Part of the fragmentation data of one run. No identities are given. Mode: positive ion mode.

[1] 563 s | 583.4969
mz,intensity
119.086,37
135.118,55
161.133,25
217.194,31
221.155,22
235.206,44
253.211,26
286.133,34
299.141,100
300.144,21

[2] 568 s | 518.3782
mz,intensity
159.117,5
249.040,6
249.069,8
305.128,29
361.116,9
361.194,100
362.186,25
417.153,6
417.259,31
473.323,11

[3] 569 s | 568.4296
mz,intensity
119.086,57
133.102,50
145.103,100
157.101,43
159.118,45
171.117,58
173.132,47
183.119,42
185.133,40
197.133,55

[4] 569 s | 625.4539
mz,intensity
141.017,13
165.093,100
166.096,13
393.974,6
431.398,14
432.401,8
540.008,9
541.019,6
622.030,72
623.034,37

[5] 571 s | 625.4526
mz,intensity
95.085,8
153.131,8
165.090,21
166.095,13
257.225,8
475.993,10
478.006,12
540.018,10
622.033,100
623.046,33

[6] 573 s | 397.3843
mz,intensity
85.030,100
91.053,6
105.070,10
109.094,5
135.110,5
144.078,7
144.102,13
163.146,8
257.246,6
341.280,7

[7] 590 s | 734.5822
mz,intensity
184.073,32
264.267,33
272.255,14
282.280,92
283.287,13
300.291,39
536.507,20
554.520,100
555.520,40
572.527,39

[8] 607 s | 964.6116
mz,intensity
164.919,8
337.281,49
338.278,42
339.279,13
600.509,8
617.517,8
618.526,11
619.527,13
683.361,7
964.612,100

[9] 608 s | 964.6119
mz,intensity
265.244,4
337.273,36
338.279,39
339.282,16
340.298,6
601.515,5
617.522,7
618.519,14
619.532,10
964.610,100

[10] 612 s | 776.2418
mz,intensity
184.072,22
223.063,26
285.010,22
299.064,32
355.071,100
356.067,22
359.028,19
371.104,42
429.088,22
430.085,20

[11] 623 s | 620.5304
mz,intensity
83.091,28
137.133,24
157.093,23
248.978,23
285.225,23
287.948,24
293.242,23
322.229,24
478.001,24
540.011,100

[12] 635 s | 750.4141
mz,intensity
117.098,5
390.228,5
632.441,6
632.509,37
709.390,100
710.327,7
710.388,52
711.391,53
712.381,12
712.425,10

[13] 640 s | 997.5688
mz,intensity
289.217,4
401.357,4
939.355,5
939.445,6
939.516,8
939.619,100
940.610,40
941.611,12
942.602,10

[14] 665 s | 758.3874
mz,intensity
223.064,8
225.042,5
285.012,6
299.064,12
355.070,21
356.069,5
359.027,8
584.505,100
585.508,35
586.511,8

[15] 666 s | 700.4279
mz,intensity
135.091,6
175.024,6
285.007,10
299.118,6
355.068,7
519.158,6
584.512,100
585.509,38
587.509,6
645.360,20

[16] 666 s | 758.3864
mz,intensity
117.093,10
175.134,9
223.066,9
233.179,9
355.043,8
355.070,10
584.409,8
584.506,100
585.515,26
643.535,13

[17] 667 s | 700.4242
mz,intensity
115.058,5
119.084,5
223.070,6
233.231,5
355.066,8
584.500,100
585.507,42
586.509,11
624.376,6
645.375,22

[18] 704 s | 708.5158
mz,intensity
495.266,50
496.278,22
551.331,98
552.333,20
607.393,100
608.402,36
639.500,52
640.505,32
663.461,55
664.464,37

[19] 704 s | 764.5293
mz,intensity
101.072,100
102.072,6
115.077,7
177.122,8
595.414,6
639.501,84
640.439,9
640.511,43
737.517,9
762.494,6

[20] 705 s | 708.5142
mz,intensity
495.269,61
496.275,20
551.333,92
552.338,37
607.394,100
608.399,47
639.495,40
640.507,13
663.458,65
664.462,33

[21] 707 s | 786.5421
mz,intensity
121.082,5
122.097,24
123.094,25
124.087,100
125.081,24
126.102,7
551.340,7
607.405,15
608.398,6
663.448,8

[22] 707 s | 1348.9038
mz,intensity
176.036,6
683.572,5
685.349,5
685.443,100
686.348,6
686.445,77
687.460,16
688.427,8
1348.901,7

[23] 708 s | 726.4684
mz,intensity
685.440,100
686.442,48
687.448,10

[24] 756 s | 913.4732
mz,intensity
90.981,5
158.963,25
159.010,7
226.952,100
248.951,6
290.935,5
294.939,13

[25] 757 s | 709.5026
mz,intensity
309.165,4
505.318,5
607.389,5
607.501,4
608.397,4
641.515,100
642.522,28
643.517,12
644.484,4

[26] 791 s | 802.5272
mz,intensity
146.980,10
148.003,16
184.073,100
337.271,16
484.256,8
502.254,9
520.269,22
521.270,10
798.491,7
802.533,9

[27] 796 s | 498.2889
mz,intensity
104.108,15
126.024,18
159.116,15
173.136,10
184.074,100
185.077,12
199.150,13
313.266,10
355.255,15
375.715,9

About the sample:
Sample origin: Mus musculus
Instrument: maXis
Study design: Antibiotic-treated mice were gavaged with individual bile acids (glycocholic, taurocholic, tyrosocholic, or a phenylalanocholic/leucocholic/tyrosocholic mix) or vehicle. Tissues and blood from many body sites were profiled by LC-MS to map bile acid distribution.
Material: jejunum
Treatment: gavage of phenylalanocholic, leucocholic and tyrosocholic acid mix
Health: healthy
Extract: methanol-water (7:3)
Background: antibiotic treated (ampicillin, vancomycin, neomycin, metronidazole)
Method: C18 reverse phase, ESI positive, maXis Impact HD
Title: Antibiotic Mice All Tissue
Accession: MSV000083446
